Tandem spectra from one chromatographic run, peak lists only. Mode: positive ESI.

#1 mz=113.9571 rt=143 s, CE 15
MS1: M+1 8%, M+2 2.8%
	70.6605, 999

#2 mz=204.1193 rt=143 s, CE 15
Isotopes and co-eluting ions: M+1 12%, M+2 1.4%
	85.0099, 145
	85.0209, 999
	89.9454, 89
	133.9349, 246
	184.9632, 120

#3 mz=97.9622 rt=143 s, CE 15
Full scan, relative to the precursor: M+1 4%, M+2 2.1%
	66.3539, 999

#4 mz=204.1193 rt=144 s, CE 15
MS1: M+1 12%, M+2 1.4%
	85.0201, 696
	121.0186, 213
	124.1065, 999
	137.9820, 606
	144.0783, 247
	144.0957, 898
	146.8898, 550
	157.9254, 382
	176.8988, 539
	194.9080, 741
	204.1216, 202

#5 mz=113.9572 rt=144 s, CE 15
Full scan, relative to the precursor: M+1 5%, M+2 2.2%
	91.2874, 999

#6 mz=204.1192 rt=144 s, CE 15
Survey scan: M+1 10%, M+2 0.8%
	94.0743, 214
	104.9527, 247
	105.0629, 226
	142.9634, 430
	143.9400, 999
	146.8886, 311
	151.1841, 677
	204.1231, 387

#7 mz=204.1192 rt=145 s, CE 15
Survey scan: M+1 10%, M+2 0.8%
	85.0219, 999
	104.9528, 200
	127.8957, 296
	132.8978, 662
	138.9537, 316
	149.9600, 550

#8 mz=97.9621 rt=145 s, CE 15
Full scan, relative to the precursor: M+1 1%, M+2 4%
	60.2913, 999
	62.0129, 500
	71.4550, 438
	71.6788, 365
	82.1042, 403
	83.6698, 365

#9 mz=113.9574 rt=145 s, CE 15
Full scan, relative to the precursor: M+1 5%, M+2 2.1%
	72.9313, 999

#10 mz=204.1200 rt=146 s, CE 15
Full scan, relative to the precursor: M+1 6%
	85.0207, 222
	131.9641, 285
	136.9265, 333
	138.9573, 462
	144.0963, 157
	145.9028, 999
	146.8867, 694
	156.9710, 574
	166.9527, 481

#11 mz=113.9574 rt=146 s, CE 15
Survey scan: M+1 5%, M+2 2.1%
	114.0595, 999

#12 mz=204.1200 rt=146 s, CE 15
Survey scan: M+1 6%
	85.0234, 999
	124.9597, 357
	164.8999, 547
	166.9881, 500
	204.1199, 666

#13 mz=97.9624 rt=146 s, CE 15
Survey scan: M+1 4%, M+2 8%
	65.9771, 130
	80.0050, 999
	93.0827, 234
	94.9333, 123

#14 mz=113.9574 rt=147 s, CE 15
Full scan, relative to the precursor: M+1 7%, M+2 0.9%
	64.8678, 999
	111.5665, 163

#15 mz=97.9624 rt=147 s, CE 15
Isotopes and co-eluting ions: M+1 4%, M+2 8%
	81.4559, 999

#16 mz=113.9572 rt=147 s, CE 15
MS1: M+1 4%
	52.5167, 512
	67.1853, 230
	75.6251, 240
	83.2832, 192
	86.1092, 371
	89.6743, 999
	103.6237, 397

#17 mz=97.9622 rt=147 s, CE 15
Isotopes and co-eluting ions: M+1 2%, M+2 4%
	87.6426, 999

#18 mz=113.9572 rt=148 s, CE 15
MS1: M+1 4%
	97.0783, 999

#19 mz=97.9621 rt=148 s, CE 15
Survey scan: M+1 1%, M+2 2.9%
	73.9654, 999
	82.1662, 438

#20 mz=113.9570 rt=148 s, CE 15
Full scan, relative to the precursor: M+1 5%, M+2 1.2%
	62.9020, 999

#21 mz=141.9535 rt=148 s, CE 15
	53.9710, 624
	62.9741, 583
	100.9492, 999
	131.0665, 812

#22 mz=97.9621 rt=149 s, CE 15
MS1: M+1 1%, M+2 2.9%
	98.1670, 999

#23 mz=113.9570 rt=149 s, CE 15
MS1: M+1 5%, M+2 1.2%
	72.9295, 999

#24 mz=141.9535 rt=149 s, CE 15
	98.9548, 745
	124.5339, 999

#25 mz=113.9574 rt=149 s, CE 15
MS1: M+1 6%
	63.1183, 869
	68.1497, 339
	70.4124, 999
	81.9188, 428
	105.8255, 517

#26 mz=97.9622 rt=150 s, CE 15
	83.5544, 999
	92.1865, 804

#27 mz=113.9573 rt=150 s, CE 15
	98.6704, 999

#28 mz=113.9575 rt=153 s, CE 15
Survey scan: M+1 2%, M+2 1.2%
	102.8653, 999

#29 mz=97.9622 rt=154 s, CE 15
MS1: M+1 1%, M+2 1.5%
	57.7517, 560
	58.0930, 204
	61.6362, 500
	61.7729, 265
	67.4742, 999
	69.3264, 560
	69.7715, 153
	81.3344, 296
	87.2538, 153
	87.4458, 275

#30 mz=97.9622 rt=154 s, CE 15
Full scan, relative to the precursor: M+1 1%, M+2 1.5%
	88.3895, 999

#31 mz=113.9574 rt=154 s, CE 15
	57.2227, 681
	91.0485, 818
	91.2421, 545
	93.7398, 159
	96.9473, 363
	102.0755, 999
	108.5917, 511
	111.1679, 295

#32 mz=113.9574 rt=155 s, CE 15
	86.7253, 999

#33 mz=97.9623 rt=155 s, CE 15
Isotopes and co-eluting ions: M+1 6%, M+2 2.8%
	56.4324, 743
	57.5526, 384
	58.7880, 922
	62.7507, 588
	73.0510, 819
	73.8283, 737
	77.5488, 538
	89.2769, 999
	94.8000, 640

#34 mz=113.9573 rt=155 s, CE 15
	114.1630, 999

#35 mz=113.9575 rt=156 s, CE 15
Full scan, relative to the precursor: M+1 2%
	50.3652, 567
	55.3261, 621
	63.7073, 999

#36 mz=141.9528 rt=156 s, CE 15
	57.9415, 456
	97.9596, 576
	101.4652, 999

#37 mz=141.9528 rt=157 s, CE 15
	63.1522, 999

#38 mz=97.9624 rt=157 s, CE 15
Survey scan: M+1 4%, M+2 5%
	66.6218, 369
	74.6995, 215
	96.2886, 999

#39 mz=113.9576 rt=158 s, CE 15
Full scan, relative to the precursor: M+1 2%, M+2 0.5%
	82.1684, 999

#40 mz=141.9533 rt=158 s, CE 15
	54.7101, 999
	127.9713, 722

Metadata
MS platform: Waters SYNAPT G2-S
